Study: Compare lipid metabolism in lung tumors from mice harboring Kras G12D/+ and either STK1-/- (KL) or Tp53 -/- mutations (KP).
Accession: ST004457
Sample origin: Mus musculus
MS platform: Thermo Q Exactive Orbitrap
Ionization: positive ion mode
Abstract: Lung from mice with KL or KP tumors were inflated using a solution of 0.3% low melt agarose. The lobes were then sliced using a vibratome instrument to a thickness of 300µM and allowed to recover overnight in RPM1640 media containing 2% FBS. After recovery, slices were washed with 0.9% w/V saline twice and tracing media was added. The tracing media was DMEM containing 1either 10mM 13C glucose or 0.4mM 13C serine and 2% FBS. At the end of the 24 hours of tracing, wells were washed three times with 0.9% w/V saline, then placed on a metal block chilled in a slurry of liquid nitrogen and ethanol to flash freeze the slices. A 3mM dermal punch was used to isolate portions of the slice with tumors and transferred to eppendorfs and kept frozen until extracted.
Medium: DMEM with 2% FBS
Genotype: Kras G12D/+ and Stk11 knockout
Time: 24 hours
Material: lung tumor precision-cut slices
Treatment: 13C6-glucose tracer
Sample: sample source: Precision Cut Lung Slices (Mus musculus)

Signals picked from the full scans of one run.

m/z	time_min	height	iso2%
956.864	13.25	1.2e6	-
587.547	13.25	9.5e5	-
625.519	13.26	8.5e6	-
665.511	13.26	5.8e6	10
827.662	13.26	4.6e6	-
783.600	13.26	2.9e6	-
620.598	13.26	2.6e6	-
802.573	13.26	2.6e6	-
932.807	13.26	2.1e6	29
841.710	13.26	9.5e5	-
1000.758	13.26	8.9e5	-
825.684	13.27	6.8e6	17
912.802	13.27	5.6e6	-
976.833	13.27	4.6e6	-
628.529	13.27	3.9e6	-
698.255	13.27	3.3e6	36
666.545	13.27	1.8e6	-
892.816	13.27	1.6e6	-
589.553	13.27	9.2e5	-
618.546	13.27	8.0e6	-
664.624	13.27	3.1e6	-
713.582	13.27	2.4e6	-
1098.773	13.27	1.6e6	-
884.798	13.27	1.2e6	-
681.485	13.27	9.1e5	-
790.692	13.28	7.8e6	-
603.572	13.28	7.1e6	-
806.606	13.28	4.8e6	-
1001.837	13.28	1.7e6	-
613.519	13.28	1.7e6	-
931.772	13.28	1.4e6	-
840.708	13.28	1.2e6	-
626.572	13.28	1.2e6	-
695.574	13.28	1.2e6	-
806.646	13.28	8.7e5	-
784.666	13.29	6.0e6	16
598.541	13.29	3.4e6	-
979.843	13.29	2.3e6	-
847.641	13.29	1.3e6	-
772.676	13.29	1.0e6	-
